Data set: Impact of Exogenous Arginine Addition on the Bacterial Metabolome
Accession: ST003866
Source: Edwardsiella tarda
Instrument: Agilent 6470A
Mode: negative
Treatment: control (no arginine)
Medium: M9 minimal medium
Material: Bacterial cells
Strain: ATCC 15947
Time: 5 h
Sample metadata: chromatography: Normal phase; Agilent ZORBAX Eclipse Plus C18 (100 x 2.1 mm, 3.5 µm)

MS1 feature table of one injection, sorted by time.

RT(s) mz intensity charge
472 225.1853 1.0e7 1
472 626.1935 6.1e6 1
473 466.2577 5.8e7 1
474 534.2442 7.1e6 1
475 250.1445 1.3e7 -
478 112.9845 6.4e7 -
480 249.1528 7.8e7 1
480 317.1399 7.2e6 1
481 410.2308 6.8e6 1
482 453.2256 9.9e6 1
483 112.9848 6.1e7 -
486 497.2517 6.2e6 1
487 586.3010 3.9e7 1
487 436.2460 1.1e7 1
487 265.1480 1.2e8 1
487 297.1527 1.5e7 1
487 333.1350 9.4e6 1
490 225.1853 1.6e7 1
490 461.1916 1.5e7 1
491 393.2051 1.3e8 1
492 115.9195 3.8e7 -
492 560.2208 1.6e7 1
492 628.2088 7.9e6 1
493 492.2340 8.8e7 1
494 872.4872 9.4e6 -
495 524.1710 5.8e7 1
495 482.2504 8.2e6 -
495 424.2469 4.3e9 1
495 106.0615 4.7e7 -
495 106.0638 1.9e7 -
495 214.0475 9.8e6 1
495 426.8723 9.8e6 -
495 421.6450 9.7e6 -
495 106.3123 8.3e6 -
496 849.5031 3.5e8 1
496 227.2012 3.2e8 1
496 1274.7560 2.5e7 1
496 425.2833 7.1e6 -
497 243.1956 7.0e6 1
497 871.4834 2.2e7 -
